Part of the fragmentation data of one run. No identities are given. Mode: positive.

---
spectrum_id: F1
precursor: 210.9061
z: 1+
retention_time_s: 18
peaks:
- [80.948, 100]
- [82.026, 4]
- [82.945, 32]
- [102.135, 3]
- [126.128, 4]
- [126.956, 3]
- [139.123, 9]
- [167.155, 5]
- [169.179, 3]
- [197.029, 4]

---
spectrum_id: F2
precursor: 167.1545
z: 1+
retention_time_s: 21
peaks:
- [84.960, 100]
- [102.970, 13]
- [120.981, 4]
- [125.987, 5]
- [128.020, 2]
- [143.997, 5]
- [144.998, 2]
- [167.155, 11]

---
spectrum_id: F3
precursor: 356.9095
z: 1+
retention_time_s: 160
peaks:
- [55.999, 4]
- [87.922, 4]
- [90.977, 100]
- [111.855, 5]
- [130.003, 5]
- [206.243, 6]
- [220.935, 52]
- [286.268, 5]
- [288.922, 18]
- [311.222, 5]

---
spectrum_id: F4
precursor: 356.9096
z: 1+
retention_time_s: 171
peaks:
- [55.978, 4]
- [60.032, 3]
- [72.898, 4]
- [90.977, 100]
- [113.894, 4]
- [220.935, 71]
- [288.922, 35]

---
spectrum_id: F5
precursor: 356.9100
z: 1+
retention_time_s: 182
peaks:
- [90.977, 100]
- [220.935, 60]
- [244.127, 5]
- [250.155, 5]
- [286.098, 4]
- [288.922, 19]
- [297.340, 5]
- [331.892, 4]
- [334.123, 5]
- [346.134, 5]

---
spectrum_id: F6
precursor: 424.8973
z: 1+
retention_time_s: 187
peaks:
- [90.977, 100]
- [103.118, 5]
- [108.010, 6]
- [184.160, 5]
- [220.935, 63]
- [269.008, 5]
- [288.922, 33]
- [328.797, 5]
- [340.706, 6]
- [356.983, 6]

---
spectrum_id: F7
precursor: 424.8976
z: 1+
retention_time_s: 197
peaks:
- [71.017, 5]
- [80.948, 5]
- [90.977, 100]
- [106.904, 6]
- [114.887, 5]
- [168.020, 6]
- [220.935, 78]
- [288.922, 31]
- [300.171, 10]
- [346.711, 5]

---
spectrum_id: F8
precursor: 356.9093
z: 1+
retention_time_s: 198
peaks:
- [74.097, 4]
- [90.977, 100]
- [155.982, 3]
- [220.935, 54]
- [245.271, 3]
- [288.922, 19]

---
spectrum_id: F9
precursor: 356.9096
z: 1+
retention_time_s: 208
peaks:
- [90.977, 100]
- [144.100, 3]
- [184.020, 3]
- [220.242, 3]
- [220.935, 59]
- [224.000, 3]
- [249.285, 3]
- [288.922, 24]
- [298.921, 3]
- [316.252, 3]

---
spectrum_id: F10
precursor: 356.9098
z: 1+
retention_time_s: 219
peaks:
- [74.097, 4]
- [80.948, 3]
- [90.977, 100]
- [160.860, 3]
- [180.995, 3]
- [220.935, 56]
- [248.909, 3]
- [288.922, 23]
- [306.909, 3]
- [312.086, 3]

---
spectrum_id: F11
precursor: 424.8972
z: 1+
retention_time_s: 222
peaks:
- [90.977, 100]
- [104.135, 3]
- [124.087, 3]
- [136.993, 4]
- [141.812, 4]
- [193.916, 3]
- [220.935, 60]
- [255.279, 4]
- [272.995, 4]
- [288.922, 24]

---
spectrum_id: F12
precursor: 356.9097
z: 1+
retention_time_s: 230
peaks:
- [68.070, 2]
- [80.948, 4]
- [90.977, 100]
- [109.049, 3]
- [159.934, 3]
- [167.814, 3]
- [194.135, 3]
- [220.935, 67]
- [263.241, 3]
- [288.922, 27]

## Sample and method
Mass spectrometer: Q Exactive
Sample: run type: blank
Dataset: U19 T1000 Serum Untargeted Metabolomics
